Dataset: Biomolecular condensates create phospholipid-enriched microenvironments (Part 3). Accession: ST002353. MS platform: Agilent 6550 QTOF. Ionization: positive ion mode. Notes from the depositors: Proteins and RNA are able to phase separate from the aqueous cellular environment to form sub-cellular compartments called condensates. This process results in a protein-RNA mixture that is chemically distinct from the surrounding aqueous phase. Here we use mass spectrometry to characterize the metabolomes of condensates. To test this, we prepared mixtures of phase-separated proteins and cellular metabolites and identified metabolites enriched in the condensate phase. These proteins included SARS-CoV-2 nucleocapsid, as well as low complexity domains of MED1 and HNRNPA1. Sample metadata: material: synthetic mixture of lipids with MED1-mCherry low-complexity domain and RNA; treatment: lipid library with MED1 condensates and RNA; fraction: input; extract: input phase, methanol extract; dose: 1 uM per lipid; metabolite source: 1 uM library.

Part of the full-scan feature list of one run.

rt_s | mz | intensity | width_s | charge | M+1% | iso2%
529 | 146.045 | 2.0e4 | 14 | - | - | -
529 | 236.166 | 1.8e4 | 77 | - | - | -
529 | 327.208 | 1.6e4 | 71 | - | - | -
529 | 342.060 | 1.3e4 | 11 | - | - | -
529 | 236.130 | 1.1e4 | 44 | - | - | -
529 | 58.064 | 1.0e4 | 16 | - | - | -
529 | 172.097 | 8.8e3 | 31 | - | - | -
529 | 102.127 | 8.3e3 | 37 | - | - | -
529 | 177.060 | 7.5e3 | 12 | - | - | -
529 | 262.177 | 7.3e3 | 9 | - | - | -
530 | 149.060 | 2.0e4 | 92 | - | - | -
530 | 256.192 | 8.7e3 | 37 | - | - | -
531 | 202.180 | 7.0e3 | 8 | - | - | -
531 | 634.076 | 6.5e3 | 6 | - | - | -
531 | 226.075 | 6.4e3 | 6 | - | - | -
532 | 155.081 | 2.5e4 | 15 | - | - | -
532 | 302.039 | 9.6e3 | 11 | - | - | -
532 | 612.093 | 9.4e3 | 7 | - | - | -
533 | 280.191 | 1.3e4 | 65 | - | - | -
533 | 281.138 | 9.7e3 | 37 | - | - | -
533 | 275.256 | 9.3e3 | 27 | - | - | -
533 | 253.215 | 8.7e3 | 40 | - | - | -
533 | 208.132 | 8.6e3 | 31 | - | - | -
533 | 235.204 | 6.8e3 | 31 | - | - | -
533 | 252.164 | 6.3e3 | 13 | - | - | -
533 | 340.214 | 6.3e3 | 7 | - | - | -
534 | 285.206 | 1.6e4 | 72 | - | - | -
534 | 111.090 | 1.5e4 | 45 | - | - | -
534 | 176.103 | 1.2e4 | 48 | - | - | -
534 | 235.130 | 1.1e4 | 45 | - | - | -
534 | 313.146 | 9.4e3 | 40 | - | - | -
534 | 251.130 | 9.2e3 | 17 | - | - | -
534 | 280.162 | 8.0e3 | 34 | - | - | -
534 | 309.279 | 6.5e3 | 25 | - | - | -
534 | 298.277 | 6.3e3 | 24 | - | - | -
534 | 308.221 | 6.3e3 | 26 | - | - | -
535 | 410.219 | 2.7e4 | 16 | 1 | 26 | -
535 | 283.225 | 2.1e4 | 80 | 1 | 27 | -
535 | 195.138 | 1.5e4 | 61 | - | - | -
535 | 283.264 | 1.5e4 | 66 | - | - | -
535 | 215.128 | 1.3e4 | 48 | - | - | -
535 | 205.159 | 1.3e4 | 63 | - | - | -
535 | 259.197 | 1.2e4 | 47 | - | - | -
535 | 327.289 | 1.1e4 | 44 | - | - | -
535 | 444.225 | 1.1e4 | 12 | - | - | -
535 | 275.164 | 9.9e3 | 41 | - | - | -
535 | 61.039 | 6.4e3 | 26 | - | - | -
536 | 215.067 | 2.7e4 | 9 | - | - | -
536 | 219.174 | 1.6e4 | 70 | - | - | -
536 | 371.317 | 1.4e4 | 32 | - | - | -
536 | 327.252 | 1.4e4 | 61 | - | - | -
536 | 287.226 | 1.4e4 | 6 | - | - | -
536 | 376.212 | 1.2e4 | 37 | - | - | -
536 | 922.010 | 1.2e4 | 50 | - | - | -
536 | 245.184 | 7.8e3 | 10 | - | - | -
536 | 353.304 | 6.7e3 | 28 | - | - | -
536 | 295.262 | 6.7e3 | 7 | - | - | -
536 | 228.201 | 6.7e3 | 29 | - | - | -
536 | 216.125 | 6.7e3 | 8 | - | - | -
536 | 268.163 | 6.6e3 | 25 | - | - | -
536 | 275.123 | 6.6e3 | 7 | - | - | -
536 | 339.229 | 6.6e3 | 9 | - | - | -
536 | 42.032 | 6.4e3 | 7 | - | - | -
536 | 328.253 | 5.6e3 | 8 | - | - | -
537 | 297.241 | 1.7e4 | 72 | 1 | 32 | -
537 | 334.172 | 1.6e4 | 43 | - | - | -
537 | 104.070 | 9.9e3 | 27 | - | - | -
537 | 299.162 | 9.9e3 | 40 | - | - | -
537 | 212.022 | 8.9e3 | 12 | - | - | -
537 | 396.240 | 8.5e3 | 7 | - | - | -
537 | 458.239 | 7.1e3 | 12 | - | - | -
537 | 330.268 | 6.6e3 | 25 | - | - | -
537 | 343.236 | 6.4e3 | 28 | - | - | -
537 | 280.253 | 6.3e3 | 18 | - | - | -
537 | 233.114 | 5.8e3 | 11 | - | - | -
538 | 114.066 | 2.6e4 | 17 | - | - | -
538 | 309.171 | 2.1e4 | 81 | - | - | -
538 | 313.273 | 1.5e4 | 69 | - | - | -
538 | 224.209 | 1.5e4 | 65 | - | - | -
538 | 335.232 | 1.4e4 | 70 | - | - | -
538 | 338.233 | 1.3e4 | 79 | - | - | -
538 | 328.212 | 1.2e4 | 50 | - | - | -
538 | 359.184 | 1.1e4 | 37 | - | - | -
538 | 279.194 | 1.1e4 | 39 | - | - | -
538 | 243.195 | 1.0e4 | 46 | - | - | -
538 | 341.269 | 9.6e3 | 41 | - | - | -
538 | 64.015 | 9.5e3 | 40 | - | - | -
538 | 354.286 | 8.6e3 | 38 | - | - | -
538 | 296.201 | 8.6e3 | 16 | - | - | -
538 | 371.002 | 7.2e3 | 6 | - | - | -
538 | 333.315 | 7.1e3 | 28 | - | - | -
538 | 242.218 | 7.0e3 | 29 | - | - | -
538 | 371.264 | 6.7e3 | 23 | - | - | -
538 | 247.170 | 6.3e3 | 22 | - | - | -
538 | 362.058 | 5.9e3 | 21 | - | - | -
539 | 235.170 | 1.8e4 | 63 | - | - | -
539 | 412.234 | 1.2e4 | 11 | - | - | -
539 | 379.250 | 1.0e4 | 23 | - | - | -
539 | 430.248 | 8.6e3 | 8 | - | - | -
539 | 211.170 | 7.5e3 | 31 | - | - | -
